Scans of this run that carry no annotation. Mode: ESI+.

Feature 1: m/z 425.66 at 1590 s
369.37: 132
386.55: 665
388.91: 305
394.05: 969
396.76: 1000
402.31: 98
407.91: 324

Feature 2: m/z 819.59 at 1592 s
322.91: 117
450.28: 155
551.24: 245
572.23: 121
613.11: 185
616.19: 104
623.66: 1000
636.90: 81
706.41: 60
713.25: 359
715.83: 73
719.14: 64
733.97: 251
755.57: 148
773.02: 456
773.62: 146
790.50: 106
799.35: 80
809.03: 61
819.27: 422

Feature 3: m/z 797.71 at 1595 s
510.00: 387
539.45: 287
602.46: 485
626.12: 420
682.97: 637
710.51: 1000
715.29: 687
731.21: 702
735.27: 139
760.62: 267
775.36: 691
781.63: 284
789.08: 789

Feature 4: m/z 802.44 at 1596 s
308.06: 374
366.25: 308
624.72: 433
629.81: 310
650.88: 1000
672.08: 649
688.93: 143
746.84: 353
748.28: 277
767.87: 111
773.00: 236
786.33: 995
790.93: 242

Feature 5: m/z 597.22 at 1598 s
177.69: 246
187.71: 100
200.31: 128
242.59: 231
249.68: 112
298.56: 351
305.71: 473
342.33: 222
345.78: 322
354.62: 378
360.98: 239
361.79: 380
362.49: 94
368.75: 428
369.75: 117
372.66: 97
385.50: 107
386.40: 128
416.65: 215
417.36: 512
418.15: 711
465.54: 160
466.39: 137
467.36: 90
480.13: 238
480.90: 158
482.72: 92
497.93: 373
533.62: 264
534.68: 221
540.94: 1000
568.37: 115
577.04: 180
578.42: 516
579.10: 333
597.15: 153

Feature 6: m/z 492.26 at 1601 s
171.82: 153
186.50: 275
265.77: 189
266.71: 534
267.73: 242
268.61: 446
282.76: 302
298.23: 392
302.47: 464
334.64: 269
347.49: 252
348.69: 276
350.99: 211
351.98: 245
354.43: 406
358.34: 226
361.48: 207
362.73: 401
366.11: 434
379.34: 625
380.74: 225
392.93: 164
395.82: 334
397.03: 980
397.98: 396
406.30: 478
410.05: 495
410.77: 402
411.48: 1000
412.32: 207
413.22: 448
435.00: 594
451.78: 327
470.40: 363
484.85: 499
492.21: 307

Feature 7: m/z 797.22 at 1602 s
407.06: 79
467.84: 85
602.40: 294
634.98: 102
646.69: 233
666.11: 105
694.14: 39
741.03: 242
749.60: 338
751.56: 42
759.35: 60
768.91: 63
778.27: 190
783.05: 578
791.09: 84
797.15: 1000

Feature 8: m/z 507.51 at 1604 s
218.47: 137
254.55: 305
287.22: 532
305.56: 513
306.69: 147
319.36: 237
321.40: 126
322.34: 146
327.21: 214
334.12: 129
345.72: 53
351.45: 907
360.95: 710
366.68: 311
381.75: 129
382.52: 193
388.86: 94
391.72: 117
395.00: 465
395.95: 518
397.83: 949
403.18: 148
411.09: 646
414.51: 558
417.70: 327
419.48: 117
457.03: 227
473.73: 299
476.08: 205
488.07: 307
489.12: 1000
489.86: 192
491.66: 642
497.88: 259

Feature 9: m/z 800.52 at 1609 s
453.06: 444
461.21: 490
500.94: 389
597.14: 181
617.91: 212
658.46: 435
667.41: 227
670.46: 300
687.84: 178
742.80: 154
772.51: 83
782.10: 519
800.44: 1000

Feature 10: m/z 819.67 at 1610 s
366.94: 182
428.74: 87
459.57: 247
491.55: 144
511.65: 99
517.10: 137
591.56: 119
624.57: 484
636.07: 44
638.42: 902
694.00: 98
696.41: 101
759.09: 162
773.07: 1000
777.11: 87
783.39: 106
787.60: 77
790.35: 281
800.55: 310
801.38: 245
802.18: 78
811.83: 445
817.77: 100
819.53: 181

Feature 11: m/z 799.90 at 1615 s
288.61: 89
368.08: 352
390.78: 140
415.78: 95
426.23: 63
610.89: 436
669.36: 156
680.90: 148
738.06: 218
752.74: 279
755.18: 360
784.65: 85
790.59: 300
800.23: 1000

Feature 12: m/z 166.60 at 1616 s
74.63: 156
106.80: 46
119.79: 838
120.83: 143
134.62: 320
138.85: 48
148.81: 1000
149.50: 52
152.04: 220
152.73: 56
162.61: 108
163.74: 147
166.49: 252

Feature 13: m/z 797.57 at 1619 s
513.55: 285
522.93: 241
602.12: 658
603.61: 240
647.55: 191
648.72: 116
716.09: 224
723.74: 109
755.70: 493
797.70: 1000

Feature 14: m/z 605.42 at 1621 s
306.25: 41
313.66: 85
369.40: 182
385.66: 48
418.60: 81
425.57: 405
426.18: 54
437.11: 97
441.06: 43
493.07: 556
549.08: 1000
549.73: 168
594.97: 599
596.13: 108

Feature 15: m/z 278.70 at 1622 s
149.02: 245
166.62: 1000
204.69: 120
222.26: 45

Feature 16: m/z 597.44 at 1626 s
193.53: 214
242.07: 162
249.61: 93
265.95: 66
278.55: 81
298.32: 288
305.42: 474
337.61: 133
354.33: 376
361.41: 615
362.06: 267
368.52: 77
370.73: 99
373.45: 131
386.08: 131
410.39: 386
417.49: 794
418.13: 129
466.17: 86
466.83: 354
480.52: 100
482.45: 66
484.76: 242
485.60: 110
492.78: 70
497.93: 283
499.49: 106
540.56: 86
541.32: 1000
555.27: 108
578.20: 82
578.89: 662
579.97: 135
582.53: 64
595.41: 97
597.11: 169

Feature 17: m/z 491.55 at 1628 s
222.24: 102
231.35: 46
266.70: 676
267.62: 198
280.49: 48
281.59: 50
297.50: 51
298.60: 82
334.44: 64
352.26: 48
361.54: 55
365.80: 82
367.67: 97
368.91: 47
377.72: 153
378.69: 1000
379.70: 388
380.59: 115
396.23: 78
397.13: 206
406.96: 65
410.29: 289
411.47: 188
419.30: 75
419.99: 65
426.81: 83
472.59: 48

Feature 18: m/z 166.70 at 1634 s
54.40: 66
73.76: 67
119.92: 410
134.60: 292
148.25: 71
148.90: 1000
151.27: 59
152.37: 223
166.59: 90

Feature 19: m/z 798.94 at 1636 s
470.22: 86
572.73: 52
591.80: 30
603.56: 175
604.43: 129
668.53: 89
679.01: 73
710.83: 224
712.94: 274
741.27: 115
752.49: 63
753.56: 108
799.13: 1000

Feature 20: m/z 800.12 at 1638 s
380.71: 266
710.18: 301
717.61: 1000
781.64: 145
789.95: 126
800.32: 846

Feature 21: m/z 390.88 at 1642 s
148.90: 1000
162.89: 65
166.67: 574
180.50: 49
259.49: 42
260.41: 201
278.64: 782

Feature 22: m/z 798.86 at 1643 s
359.90: 68
469.53: 54
489.03: 158
602.76: 377
626.13: 366
641.19: 854
647.62: 182
685.28: 327
692.12: 74
696.45: 521
717.19: 214
763.39: 282
768.37: 476
795.35: 739
798.52: 1000

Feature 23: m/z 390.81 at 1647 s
148.89: 1000
166.65: 499
260.37: 202
278.62: 695

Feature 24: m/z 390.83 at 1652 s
148.86: 1000
166.66: 492
260.36: 157
278.63: 810

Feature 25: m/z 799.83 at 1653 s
413.00: 337
440.04: 372
455.87: 670
605.17: 1000
670.74: 472
685.09: 447
687.64: 541
700.46: 947
726.62: 238
733.27: 817
754.72: 656
769.45: 291
772.67: 451
789.53: 146
797.95: 271

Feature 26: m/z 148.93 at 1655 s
84.54: 60
116.57: 1000
129.74: 119
130.76: 50
133.73: 158
134.55: 218
148.83: 658

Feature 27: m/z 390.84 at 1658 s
148.89: 1000
162.87: 54
166.66: 522
259.92: 79
260.57: 122
278.66: 743

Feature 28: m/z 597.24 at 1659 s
186.41: 212
238.29: 53
249.64: 91
279.08: 53
289.76: 101
298.42: 300
305.68: 744
320.12: 112
353.05: 62
354.57: 414
360.90: 94
361.55: 1000
368.57: 78
372.55: 48
385.76: 218
386.51: 80
390.88: 80
410.19: 94
416.95: 283
417.63: 611
448.48: 218
462.34: 51
466.02: 122
466.98: 214
480.56: 73
484.22: 105
484.89: 626
498.26: 426
540.97: 689
541.70: 87
560.76: 68
578.24: 68
579.00: 608
584.96: 84
595.20: 57
597.26: 215

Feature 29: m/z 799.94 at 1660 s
637.15: 305
641.33: 200
693.92: 399
700.85: 235
735.65: 276
747.25: 1000
781.11: 199
783.79: 484
784.65: 371
788.76: 103

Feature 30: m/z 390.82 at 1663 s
148.89: 1000
166.69: 494
180.74: 68
260.49: 180
278.62: 861

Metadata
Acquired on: LCQ Advantage
Run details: treatment: taurolithocholic acid (TLCA); run type: medium control
Study: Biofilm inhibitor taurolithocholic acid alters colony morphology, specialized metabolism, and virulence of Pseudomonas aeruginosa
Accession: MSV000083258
